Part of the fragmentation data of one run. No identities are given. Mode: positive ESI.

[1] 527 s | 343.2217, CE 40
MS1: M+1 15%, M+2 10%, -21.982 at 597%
343.222:100 312.185:13 84.960:9 214.184:9 284.190:8 62.983:3 330.194:3 302.200:3 181.050:2 240.234:2 300.947:1 58.066:1 90.977:1 266.181:1 56.966:1 312.145:1 188.991:1 105.901:1 258.273:1 93.037:1 172.889:1 217.080:1 102.970:1

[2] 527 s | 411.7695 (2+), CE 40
319.194:100 337.205:68 86.097:65 502.329:59 504.343:52 339.221:51 321.210:38 320.198:37 503.332:35 125.000:23 338.209:23 163.015:20 213.742:15 505.347:13 71.074:11 184.074:9 180.957:9 340.225:9 81.070:9 95.086:7 322.214:6 67.055:6 351.221:6 198.969:5 343.221:5 110.976:5 69.070:4 181.026:4

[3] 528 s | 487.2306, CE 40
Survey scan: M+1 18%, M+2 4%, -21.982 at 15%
487.231:100 142.938:16 367.282:5 407.274:4 473.198:2 90.977:2 350.894:2 300.967:1 136.931:1 455.189:1 154.942:1 383.276:1 288.922:1 220.935:1 319.223:1 363.248:1 210.968:1 418.882:1

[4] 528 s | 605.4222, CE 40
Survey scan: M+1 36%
605.423:100 300.951:4 522.763:1 437.233:1 320.063:1

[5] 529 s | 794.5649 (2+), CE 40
484.324:100 632.558:28

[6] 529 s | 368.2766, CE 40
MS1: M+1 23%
368.277:100 300.230:7 355.215:4 90.977:3 337.207:2 214.975:1 301.233:1 300.973:1 213.080:1 341.254:1 215.014:1

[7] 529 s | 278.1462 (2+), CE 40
261.221:100 81.070:92 95.086:89 67.055:58 109.101:57 278.146:53 243.211:45 123.117:36 93.070:30 121.101:27 135.117:26 107.086:25 163.148:23 149.132:23 147.031:19 137.132:17 69.070:16 177.164:16 79.055:15 131.002:15 156.036:14 173.133:13 147.117:13 161.132:12 83.086:12 145.101:11 119.086:11 133.101:11

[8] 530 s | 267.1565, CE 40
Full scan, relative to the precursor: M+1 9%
267.156:100 136.061:3 95.086:2 81.070:2 69.071:2 56.965:2 104.106:2 83.086:2 97.101:2 232.214:2 84.960:2 67.055:1 250.225:1 97.066:1 131.001:1 57.071:1 123.116:1 163.858:1 121.101:1 140.888:1

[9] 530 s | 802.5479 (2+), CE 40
802.545:100 502.330:80 213.667:51 125.000:32 319.194:30 163.015:27 503.332:27 504.345:23 662.430:22 1102.768:22 337.206:17 662.931:17 743.460:15 184.074:14 661.925:14 146.982:12 1101.771:12 1103.776:12 1100.757:11 180.957:11 300.983:10 820.516:9 601.521:9 661.423:8 198.969:8 822.531:8 599.501:7 300.941:7

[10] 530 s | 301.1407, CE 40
301.233:100 301.142:13 301.080:3 300.975:1

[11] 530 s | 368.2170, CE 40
300.230:100 90.977:39 300.975:23 355.214:19 337.208:15 301.236:7 300.934:4

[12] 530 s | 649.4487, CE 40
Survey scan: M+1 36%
649.450:100 300.986:2 300.941:2 184.075:1 412.219:1

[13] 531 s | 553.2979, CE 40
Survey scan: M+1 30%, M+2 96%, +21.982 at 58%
553.301:100 213.781:13 300.965:5 213.755:4 377.264:3 90.977:1 206.945:1

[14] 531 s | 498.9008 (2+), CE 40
226.951:100 90.977:79 158.964:50 213.888:31 467.350:28 337.273:26 466.338:22 236.150:14 81.070:14 85.029:13 95.086:11 362.926:10 263.235:9 97.029:9 485.360:9 91.040:8 319.193:6 300.980:6 278.146:5 109.101:5 93.070:5 69.070:5 121.101:5 133.101:4 294.940:4 481.313:4 127.039:4 73.029:4

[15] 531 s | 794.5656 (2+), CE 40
213.338:100 484.324:92 300.957:30

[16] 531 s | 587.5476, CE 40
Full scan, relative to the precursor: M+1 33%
587.550:100 300.961:4 86.097:2 184.073:2 104.108:2 213.219:1 95.086:1 541.305:1 55.055:1 90.978:1 64.978:1

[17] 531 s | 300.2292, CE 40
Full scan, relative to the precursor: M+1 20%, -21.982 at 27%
300.230:100 216.094:5

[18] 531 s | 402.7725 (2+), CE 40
123.044:100 321.227:66 502.329:46 86.097:29 214.610:23 303.216:21 322.230:15 90.977:15 503.332:11 339.238:11 163.016:10 300.961:9 334.915:9 125.000:8 57.071:6 95.086:6 214.636:6 304.220:6 67.055:6 69.070:6 335.241:5 504.341:5 341.252:5 81.070:4 71.086:4 184.074:4 71.074:4 83.086:3

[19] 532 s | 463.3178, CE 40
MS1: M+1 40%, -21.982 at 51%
463.322:100 420.222:5 300.943:3 300.988:2 86.097:2 300.261:2 56.965:1 64.978:1 225.043:1 402.209:1 307.122:1 419.207:1 120.966:1 253.754:1

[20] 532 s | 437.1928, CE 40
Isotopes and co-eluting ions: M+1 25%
437.191:100 317.177:4 300.952:2 303.118:2 56.965:1 405.324:1 142.012:1

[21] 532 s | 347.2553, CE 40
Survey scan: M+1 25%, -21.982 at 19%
347.258:100 319.230:41 334.205:28 316.195:20 320.227:11 80.948:10 215.254:9 301.221:9 147.031:7 266.145:5 317.213:5 185.045:4 131.002:4 90.977:4 170.022:4 300.976:3 156.035:3 149.012:3 216.043:3 96.048:3 131.038:2 215.218:2 57.071:2

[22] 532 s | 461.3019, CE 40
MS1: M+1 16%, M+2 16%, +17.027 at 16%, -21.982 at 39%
461.301:100 419.217:10 299.259:5 324.892:4 300.959:3 359.028:2 195.003:2 90.977:2 401.204:2 64.978:2 429.088:2 73.047:2 124.937:1 120.966:1 91.058:1 256.907:1 67.055:1 149.045:1 273.010:1 62.982:1 121.101:1

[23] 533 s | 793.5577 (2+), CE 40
213.799:100 198.974:82 502.330:40 484.324:33 457.234:27 213.774:23 146.982:22 195.003:22 782.567:20 337.273:19 300.946:19 184.074:14 300.986:11 125.000:11 503.327:11 804.541:11

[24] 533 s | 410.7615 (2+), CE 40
319.194:100 502.329:72 337.204:67 86.097:42 503.332:16 320.197:16 163.015:15 125.000:14 504.343:11 339.220:10 338.208:9 71.074:7 321.210:7 180.957:6 351.221:6 81.070:6 184.074:5 67.055:5 215.351:5 270.641:5 95.086:5 443.255:4 110.975:3 162.947:3 198.968:3 98.984:3 181.026:3 71.953:2

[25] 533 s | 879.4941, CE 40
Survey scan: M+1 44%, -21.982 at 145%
286.990:100 879.494:37 124.937:7 268.979:5 461.202:5 305.001:3 300.979:3 437.204:3 142.949:2 287.020:2

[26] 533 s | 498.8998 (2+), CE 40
226.952:100 90.977:78 158.964:42 466.337:27 236.149:23 467.349:21 362.927:11 217.197:11 337.274:7 439.282:7 485.360:6 95.086:4 217.171:4 300.228:3 81.070:3 300.976:3 97.029:3 226.925:3 294.938:3 337.203:3 319.195:3 484.345:2 91.039:2 480.365:2 300.942:2 85.029:2 263.238:2 237.153:2

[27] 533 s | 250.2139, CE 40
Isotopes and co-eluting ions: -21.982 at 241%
95.085:100 84.960:86 81.070:79 162.921:68 229.920:54 71.975:53 89.886:49

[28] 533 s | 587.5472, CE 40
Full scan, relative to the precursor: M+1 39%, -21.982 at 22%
587.551:100 300.966:4 104.107:3 86.096:2 64.978:2 319.195:2 184.074:1 213.263:1 254.285:1 56.034:1

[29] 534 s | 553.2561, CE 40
553.260:100 419.182:4 300.965:3 377.266:2 502.325:1 321.227:1 90.977:1 197.988:1 86.096:1 300.228:1

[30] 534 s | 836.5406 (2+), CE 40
146.982:100 300.966:84 866.517:54 868.535:51 867.522:49 221.598:48 804.549:44 806.570:37 221.619:35 502.329:33 777.528:33 745.467:29 768.560:28 805.546:27 869.538:25 1289.192:24 968.231:24 871.787:24 1312.580:23 717.958:22 746.484:21 586.281:20 221.577:19 301.031:19 157.271:17 117.972:17 189.098:16

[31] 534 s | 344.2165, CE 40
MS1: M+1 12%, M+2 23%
90.977:100 276.230:45 300.961:7 344.220:7 277.234:4

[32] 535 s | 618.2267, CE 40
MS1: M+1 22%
618.231:100 283.019:37 300.984:28 81.070:20 300.941:16 435.097:15 499.361:14 133.029:14 81.868:14 159.130:13 67.055:13 95.086:13 115.074:12 203.792:12 91.024:11

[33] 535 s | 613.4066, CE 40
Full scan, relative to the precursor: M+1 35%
613.408:100 214.675:6 68.153:3 214.701:2 68.158:2 300.954:2 203.053:1

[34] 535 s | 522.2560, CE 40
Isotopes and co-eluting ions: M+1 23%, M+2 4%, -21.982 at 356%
461.203:100 522.256:95 184.073:48 167.980:39 124.938:35 185.077:18 186.078:14 86.097:11 125.000:10 62.982:8 185.990:6 142.948:4 462.207:4 87.100:3 216.909:2 58.026:2 60.081:2

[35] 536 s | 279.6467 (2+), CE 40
279.647:100 240.100:52 319.194:49 129.524:38 184.073:36 337.205:35 86.097:28 157.537:27 125.000:23 104.107:19 148.532:19 138.530:18 81.070:17 262.225:17 95.086:15 270.642:12 213.392:12 67.055:12 56.966:11 112.991:11 120.519:9 181.026:9 320.199:8 244.214:8 109.102:7 96.089:7 131.002:7 149.023:6

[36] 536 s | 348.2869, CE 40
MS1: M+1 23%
348.288:100 317.179:6 334.205:5 335.188:2 316.196:2 300.946:1 56.966:1 274.183:1 136.061:1 320.226:1 82.945:1 55.987:1

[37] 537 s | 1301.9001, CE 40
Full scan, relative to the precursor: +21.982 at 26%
184.073:100 782.569:21 125.000:19 520.339:12 1301.903:7 98.985:4 783.575:3 104.107:2 216.001:2

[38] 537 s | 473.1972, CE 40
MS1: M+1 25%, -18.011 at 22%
473.198:100 136.931:57 154.942:54 455.187:42 172.952:32 319.194:30 210.968:27 337.205:20 228.978:20 213.947:11 192.957:8 118.921:7 399.161:6 190.963:5 64.978:4 56.966:3 200.952:3 168.958:3 102.926:3 186.969:2 456.191:2 413.176:2 90.977:2 317.180:2 300.982:2 242.996:2 417.171:1 351.221:1

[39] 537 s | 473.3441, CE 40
473.344:100 154.942:48 136.931:44 455.187:34 172.952:27 319.194:24 210.968:20 337.205:16 228.979:15 192.957:6 456.191:4 118.921:4 190.962:3 399.161:3 90.977:3 56.966:3 213.954:3 220.934:2 64.978:2 168.958:2 186.969:2 200.953:2 213.914:2 320.198:2 413.178:1 338.208:1 351.222:1 417.174:1

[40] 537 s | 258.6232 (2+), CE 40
473.197:100 136.931:53 154.942:49 455.187:47 245.230:35 319.194:31 210.968:28 172.952:24 337.205:21 474.200:20 59.032:19 228.979:18 91.058:15 73.047:14 214.915:14 75.027:13 93.037:11 192.958:10 77.042:10 105.073:9 62.061:9 227.052:9 104.107:8 487.213:8 456.190:8 320.196:5 61.011:5 118.921:5

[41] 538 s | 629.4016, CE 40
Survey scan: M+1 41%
629.401:100 569.345:53 417.225:6 570.347:4 69.930:3 69.935:2 514.327:2 300.961:2 203.053:2 553.316:2 201.037:2 485.288:2 499.302:2 486.292:2 323.146:1 471.267:1 457.255:1

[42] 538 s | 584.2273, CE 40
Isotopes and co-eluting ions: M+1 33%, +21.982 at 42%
523.174:100 538.221:21 516.305:12 104.107:11 464.187:10 176.924:7 300.975:5 275.992:4 457.230:4 232.950:4 250.960:4 158.913:3 86.097:3 146.981:3 194.935:3 524.177:3 260.943:2 247.961:2 229.952:2

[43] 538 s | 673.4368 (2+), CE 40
214.574:100 146.982:74 542.321:55 606.206:49 804.555:39 627.277:32 282.927:32 483.247:30 300.936:28 524.177:24 300.971:23 226.901:21 337.274:20 461.203:19 104.107:18 176.923:18 203.008:17 745.471:16 95.086:14 262.083:13 805.554:13 350.915:12 232.950:10 244.912:10 184.074:9 621.493:9 250.961:9 158.914:8

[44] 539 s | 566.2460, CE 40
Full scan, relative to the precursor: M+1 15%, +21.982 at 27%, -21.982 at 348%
461.204:100 479.214:61 124.938:38 566.248:28 226.952:11 90.976:10 142.948:10 215.070:9 462.205:7 158.964:6 282.278:4 310.309:3 480.219:3 362.925:2 300.958:2

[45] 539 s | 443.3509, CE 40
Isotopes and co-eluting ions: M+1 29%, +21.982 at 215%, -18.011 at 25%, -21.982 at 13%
443.348:100 81.070:14 95.086:11 425.341:11 147.117:7 107.086:7 109.102:7 214.168:6 133.101:6 93.070:6 121.101:5 105.070:5 175.112:5 157.101:5 55.055:5 145.102:5 159.117:4 135.116:4 67.055:4 119.085:4 69.070:4 285.184:4 375.249:4 83.086:4 137.132:3 131.085:3 79.055:3 214.209:3

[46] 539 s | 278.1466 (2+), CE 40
278.146:100 261.221:55 81.070:52 95.086:48 67.055:41 109.101:33 131.002:32 243.211:28 123.117:19 149.012:18 147.031:18 93.070:16 121.101:16 107.086:14 135.117:12 149.132:12 69.071:12 163.148:11 156.036:10 55.055:10 137.132:9 79.055:9 177.164:9 83.086:8 173.132:7 133.101:7 147.117:7 300.983:7

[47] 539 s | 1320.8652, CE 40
804.551:100 146.982:30 745.473:24 300.972:23 805.555:11 95.086:9 621.483:8 806.571:5 110.938:5 810.573:4 804.698:4

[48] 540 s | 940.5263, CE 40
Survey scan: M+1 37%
804.545:100 146.982:54 300.945:43 745.473:29 710.386:24 86.097:24 300.986:22 621.486:15 162.814:13 909.660:12

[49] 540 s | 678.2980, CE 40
516.322:100 515.319:28 542.322:7 300.957:6 146.982:4 347.096:4 517.327:3 483.252:3 185.043:3 86.097:3

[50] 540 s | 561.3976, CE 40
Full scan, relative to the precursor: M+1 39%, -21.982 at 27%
561.395:100 259.079:38 299.071:36 281.061:12 325.211:10 104.992:9 288.922:6 137.018:5 90.977:5 474.199:4 116.992:3 220.934:3 319.195:2 62.982:2 154.941:2 135.003:2 147.002:2 136.931:2 456.189:2 502.326:2 300.075:1 88.998:1 385.218:1 337.205:1 300.962:1 207.024:1 177.014:1 260.081:1

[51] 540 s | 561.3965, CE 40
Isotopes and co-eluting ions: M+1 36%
561.397:100 259.079:42 299.071:38 325.211:12 281.061:10 104.993:9 288.922:6 137.018:5 215.823:5 90.977:5 116.992:3 220.934:3 62.982:2 474.201:2 319.194:2 147.002:2 88.998:2 385.220:2 135.003:2 119.008:2 136.931:2 154.942:1 456.192:1 191.030:1 502.328:1 337.205:1 260.083:1 177.014:1

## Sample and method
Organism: Triticum aestivum
Mass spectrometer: Thermo Q Exactive HF-X Orbitrap
Method: positive polarity, C18
Extract: 80% methanol
Material: grain
Strain: Zhengmai 7698
Sample: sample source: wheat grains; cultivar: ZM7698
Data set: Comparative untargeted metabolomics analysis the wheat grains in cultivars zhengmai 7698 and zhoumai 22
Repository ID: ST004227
